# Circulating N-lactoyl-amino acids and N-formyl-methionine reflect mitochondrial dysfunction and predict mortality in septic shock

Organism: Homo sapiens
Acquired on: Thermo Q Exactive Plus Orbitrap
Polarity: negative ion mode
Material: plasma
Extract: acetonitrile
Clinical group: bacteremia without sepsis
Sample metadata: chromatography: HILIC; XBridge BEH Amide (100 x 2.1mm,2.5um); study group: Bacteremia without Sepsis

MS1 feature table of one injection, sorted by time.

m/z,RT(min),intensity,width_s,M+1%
117.056,6.33,7.1e4,23,-
515.015,6.33,6.9e4,5,-
199.007,6.33,6.6e4,6,-
622.039,6.33,5.3e4,5,-
112.986,6.35,9.6e4,22,-
167.044,6.35,9.0e4,13,-
178.072,6.35,6.3e4,8,-
174.012,6.35,6.1e4,6,-
562.994,6.35,5.0e4,6,-
152.046,6.37,9.0e4,21,-
103.004,6.37,6.8e4,23,-
445.093,6.37,6.6e4,6,-
122.022,6.39,7.4e5,8,-
164.978,6.39,2.9e5,16,-
188.939,6.39,1.2e5,12,-
99.010,6.39,7.6e4,7,-
126.905,6.39,6.7e4,18,-
94.030,6.39,3.9e4,16,-
84.991,6.39,3.8e4,10,-
613.961,6.39,3.5e4,7,-
88.004,6.39,3.1e4,18,-
156.005,6.39,3.1e4,17,-
213.078,6.39,2.8e4,17,-
204.971,6.41,7.3e5,12,-
286.974,6.41,4.5e5,17,8
270.943,6.41,2.4e5,11,-
434.949,6.41,2.0e5,11,-
450.980,6.41,1.8e5,11,-
193.035,6.41,1.4e5,12,-
516.952,6.41,1.3e5,11,-
392.938,6.41,1.2e5,13,-
310.935,6.41,1.1e5,11,-
162.960,6.41,9.6e4,14,-
114.934,6.41,8.5e4,10,-
458.910,6.41,7.4e4,9,-
228.932,6.41,7.2e4,11,-
127.948,6.41,6.5e4,5,-
598.955,6.41,6.5e4,9,-
498.903,6.41,5.0e4,6,46
614.986,6.41,4.6e4,7,-
138.999,6.41,4.3e4,12,-
99.003,6.41,4.3e4,15,-
580.906,6.41,3.8e4,7,-
123.057,6.41,3.5e4,20,-
130.051,6.41,3.1e4,15,-
215.067,6.43,6.8e5,7,7
255.060,6.43,3.2e5,6,-
118.041,6.43,1.6e5,18,-
277.042,6.43,1.2e5,6,-
540.913,6.43,8.4e4,9,-
622.916,6.43,5.6e4,9,-
122.968,6.43,5.1e4,12,-
288.998,6.43,4.9e4,13,-
101.981,6.43,4.5e4,11,-
108.020,6.43,3.5e4,15,-
564.874,6.43,3.4e4,7,-
184.073,6.43,3.3e4,10,-
233.078,6.45,8.5e5,7,8
353.149,6.45,7.8e5,13,-
185.076,6.45,4.8e5,10,-
416.145,6.45,2.6e5,10,-
229.093,6.45,2.4e5,13,-
508.219,6.45,2.1e5,12,-
255.048,6.45,2.0e5,7,-
389.126,6.45,1.5e5,13,-
182.989,6.45,1.5e5,12,-
285.990,6.45,1.4e5,10,-
435.153,6.45,1.2e5,11,-
474.941,6.45,1.1e5,9,28
335.139,6.45,9.8e4,11,-
171.041,6.45,7.6e4,9,-
556.944,6.45,6.4e4,9,-
499.219,6.45,6.4e4,10,-
359.045,6.45,4.8e4,6,-
638.948,6.45,4.7e4,7,-
415.142,6.45,3.9e4,6,-
522.234,6.45,3.8e4,10,-
368.920,6.45,3.3e4,15,-
294.903,6.45,3.2e4,7,-
105.038,6.47,2.5e5,17,-
352.946,6.47,2.3e5,11,-
91.030,6.47,2.3e5,11,-
144.976,6.47,1.5e5,22,-
352.146,6.47,1.1e5,15,-
74.024,6.47,8.9e4,13,-
149.055,6.47,7.1e4,13,-
123.048,6.47,6.4e4,16,-
114.936,6.47,5.9e4,17,-
376.907,6.47,5.6e4,9,-
220.945,6.47,5.4e4,10,-
302.948,6.47,4.5e4,14,-
94.005,6.47,4.2e4,18,-
662.909,6.47,4.0e4,7,-
171.139,6.47,3.8e4,20,-
311.097,6.47,3.7e4,6,-
166.062,6.47,3.2e4,16,-
384.951,6.47,3.2e4,5,-
89.043,6.47,2.9e4,15,-
96.960,6.49,7.9e5,5,-
365.988,6.49,7.8e4,6,-
110.036,6.49,3.8e4,18,-
126.020,6.49,3.2e4,16,-
204.913,6.49,3.2e4,7,-
274.105,6.52,6.1e5,6,-
344.006,6.52,3.9e5,7,-
318.020,6.52,1.6e5,7,-
340.002,6.52,3.4e4,9,-
143.108,6.54,7.2e4,20,-
156.013,6.54,5.4e4,20,-
199.170,6.54,4.9e4,21,-
156.895,6.54,3.2e4,14,-
162.893,6.54,3.2e4,17,-
112.937,6.56,8.6e5,5,-
178.963,6.56,7.8e5,5,-
173.009,6.56,7.5e5,6,-
343.995,6.56,6.9e5,5,-
260.873,6.56,5.2e5,5,-
238.892,6.56,5.1e5,5,-
282.948,6.56,3.9e5,7,-
98.965,6.56,3.3e5,5,-
88.988,6.56,3.1e5,5,-
117.016,6.56,2.9e5,6,-
240.938,6.56,2.8e5,7,-
402.805,6.56,2.8e5,5,-
97.960,6.56,2.8e5,5,-
342.876,6.56,2.6e5,5,-
190.036,6.56,2.5e5,5,-
115.004,6.56,2.4e5,6,-
134.018,6.56,1.6e5,6,-
79.957,6.56,1.5e5,5,-
306.910,6.56,1.3e5,8,-
240.871,6.56,1.3e5,6,-
120.938,6.56,1.2e5,5,-
411.020,6.56,1.2e5,5,-
117.929,6.56,1.1e5,21,-
382.869,6.56,1.1e5,6,-
236.078,6.56,1.1e5,9,-
142.051,6.56,1.0e5,5,-
166.015,6.56,1.0e5,7,-
237.871,6.56,9.8e4,5,-
238.870,6.56,9.2e4,5,-
234.872,6.56,9.1e4,5,-
136.953,6.56,8.5e4,5,-
180.942,6.56,8.5e4,5,-
122.025,6.56,8.5e4,18,-
433.002,6.56,8.2e4,5,-
448.841,6.56,6.8e4,5,-
239.871,6.56,6.4e4,5,-
224.906,6.56,6.3e4,8,-
123.902,6.56,5.8e4,16,-
476.966,6.56,5.2e4,8,-
242.873,6.56,5.0e4,8,-
454.984,6.56,5.0e4,6,-
186.039,6.56,4.8e4,16,-
632.205,6.56,4.8e4,5,-
464.872,6.56,4.5e4,6,-
236.871,6.56,4.4e4,8,-
134.916,6.56,4.3e4,6,-
136.028,6.56,4.2e4,8,-
546.875,6.56,3.6e4,5,-
298.922,6.56,3.3e4,6,-
138.020,6.56,3.2e4,9,-
530.844,6.56,3.2e4,5,-
194.906,6.58,6.8e5,15,-
322.941,6.58,2.1e5,9,-
143.915,6.58,1.2e5,15,-
388.913,6.58,1.1e5,8,-
195.906,6.58,1.0e5,15,-
364.951,6.58,1.0e5,8,-
404.944,6.58,8.7e4,8,-
346.902,6.58,7.8e4,8,-
99.926,6.58,6.1e4,12,-
227.104,6.58,5.5e4,7,-
470.916,6.58,5.5e4,8,-
446.955,6.58,4.2e4,6,-
412.874,6.58,3.6e4,8,-
264.899,6.58,3.5e4,6,-
494.877,6.58,3.5e4,6,-
90.010,6.60,6.6e4,22,-
428.905,6.60,5.4e4,8,-
486.947,6.60,3.9e4,8,-
236.953,6.60,3.9e4,15,-
552.919,6.60,3.6e4,8,-
576.881,6.60,3.1e4,8,-
154.947,6.62,2.0e5,5,-
352.946,6.62,1.5e5,4,-
173.957,6.62,1.3e5,5,-
232.979,6.62,1.1e5,6,-
232.925,6.62,8.1e4,4,-
147.041,6.62,7.3e4,6,-
98.949,6.62,6.0e4,22,-
238.093,6.62,5.8e4,22,-
272.883,6.62,5.2e4,15,-
208.935,6.62,4.0e4,12,-
87.020,6.64,5.6e4,23,-
88.988,6.66,3.1e5,4,-
175.025,6.66,1.7e5,4,-
86.025,6.66,1.5e5,30,-
347.003,6.68,8.5e5,7,28
159.114,6.70,8.3e5,6,-
